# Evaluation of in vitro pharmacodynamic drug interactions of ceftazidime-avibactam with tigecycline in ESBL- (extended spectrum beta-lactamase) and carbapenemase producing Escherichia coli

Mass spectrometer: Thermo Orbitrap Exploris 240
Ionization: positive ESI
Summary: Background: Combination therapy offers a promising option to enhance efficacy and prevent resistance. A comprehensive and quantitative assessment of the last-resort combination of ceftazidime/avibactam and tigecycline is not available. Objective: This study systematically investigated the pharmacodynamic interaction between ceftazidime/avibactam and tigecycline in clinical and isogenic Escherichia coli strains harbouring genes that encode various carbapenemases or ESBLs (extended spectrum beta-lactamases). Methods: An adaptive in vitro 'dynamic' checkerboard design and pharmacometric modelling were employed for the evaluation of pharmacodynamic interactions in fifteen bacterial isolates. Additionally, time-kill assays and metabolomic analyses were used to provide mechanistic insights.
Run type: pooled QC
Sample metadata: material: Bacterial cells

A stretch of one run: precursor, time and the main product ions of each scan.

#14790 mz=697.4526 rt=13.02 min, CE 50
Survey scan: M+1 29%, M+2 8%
strong (>30%): 175.119 228.386 228.433
medium (5-30%): 108.332 176.122 206.534 228.341 349.282

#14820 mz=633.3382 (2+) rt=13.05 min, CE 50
strong (>30%): 228.399 228.431 405.222
medium (5-30%): 173.018 281.048 1146.953

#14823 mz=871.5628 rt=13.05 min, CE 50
strong (>30%): 228.411
medium (5-30%): 128.293 168.271 175.119 279.290 615.671

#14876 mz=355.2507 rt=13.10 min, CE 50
strong (>30%): 56.917 141.526 228.426
medium (5-30%): 312.524

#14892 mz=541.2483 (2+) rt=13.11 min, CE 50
strong (>30%): 228.409 628.267
medium (5-30%): 136.101 139.247 175.047 263.284 486.576 774.946 779.808

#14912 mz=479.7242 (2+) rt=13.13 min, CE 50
strong (>30%): 228.418
medium (5-30%): 106.050 211.735 260.962 323.938 549.540

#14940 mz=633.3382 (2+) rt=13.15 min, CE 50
strong (>30%): 228.401 228.433
medium (5-30%): 167.433 204.125 239.921 515.041 633.346

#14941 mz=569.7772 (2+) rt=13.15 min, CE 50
strong (>30%): 228.417
medium (5-30%): 127.087 129.103 130.086 143.081 155.082 255.047 372.221 491.821 628.273 989.420

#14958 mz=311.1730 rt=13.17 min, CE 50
strong (>30%): 84.081 85.084
weak (<5%): 56.049 129.102

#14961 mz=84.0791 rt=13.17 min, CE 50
strong (>30%): 84.081
medium (5-30%): 56.049
weak (<5%): 69.057

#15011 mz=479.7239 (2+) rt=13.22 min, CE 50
strong (>30%): 228.403 228.437
medium (5-30%): 169.738 202.511 814.843

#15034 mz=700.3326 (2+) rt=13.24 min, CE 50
strong (>30%): 228.382 228.432
medium (5-30%): 213.088 228.281 228.490 281.038 628.599 745.293 854.571 1003.070

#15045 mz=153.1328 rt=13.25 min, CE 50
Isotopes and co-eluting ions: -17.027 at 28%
strong (>30%): 89.097
medium (5-30%): 136.106
weak (<5%): 59.060

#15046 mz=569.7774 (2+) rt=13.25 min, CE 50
strong (>30%): 143.082 228.401 228.433
medium (5-30%): 127.087 171.077 230.003 372.224 465.354 509.748

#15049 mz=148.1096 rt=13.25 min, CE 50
strong (>30%): 85.084
medium (5-30%): 84.081 131.090

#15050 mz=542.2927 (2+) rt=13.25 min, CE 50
strong (>30%): 228.417 244.166 414.235
medium (5-30%): 127.087 129.102 130.086 143.082 147.113 155.082 171.077 245.225 315.155 324.367 363.215 431.823 542.294 606.109

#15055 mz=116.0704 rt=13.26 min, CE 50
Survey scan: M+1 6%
strong (>30%): 70.065
medium (5-30%): 116.071

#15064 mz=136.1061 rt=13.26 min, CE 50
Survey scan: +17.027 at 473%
strong (>30%): 89.097
medium (5-30%): 136.106

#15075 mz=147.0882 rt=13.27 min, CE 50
strong (>30%): 84.081
medium (5-30%): 130.086

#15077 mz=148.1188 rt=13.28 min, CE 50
strong (>30%): 84.081 85.084
medium (5-30%): 131.090

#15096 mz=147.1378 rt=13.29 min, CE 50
strong (>30%): 84.081
medium (5-30%): 130.086

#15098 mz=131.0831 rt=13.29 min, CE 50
strong (>30%): 85.084
medium (5-30%): 84.081

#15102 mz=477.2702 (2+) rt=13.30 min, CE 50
strong (>30%): 157.065 185.060 203.070 228.410 331.166
medium (5-30%): 144.473 299.697 308.810 310.553 457.110 644.805

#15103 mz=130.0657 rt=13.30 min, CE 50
strong (>30%): 84.081

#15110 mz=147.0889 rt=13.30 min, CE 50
strong (>30%): 84.081
medium (5-30%): 130.086

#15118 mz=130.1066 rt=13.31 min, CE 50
strong (>30%): 84.081

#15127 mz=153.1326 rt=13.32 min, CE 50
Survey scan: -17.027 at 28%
strong (>30%): 89.097
medium (5-30%): 136.106

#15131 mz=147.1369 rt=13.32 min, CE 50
strong (>30%): 84.081
medium (5-30%): 130.086

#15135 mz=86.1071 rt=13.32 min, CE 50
strong (>30%): 69.070
medium (5-30%): 41.038

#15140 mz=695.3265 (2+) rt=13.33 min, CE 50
strong (>30%): 228.411 695.334
medium (5-30%): 171.076 190.657 318.076 517.460 580.024 582.301 582.805
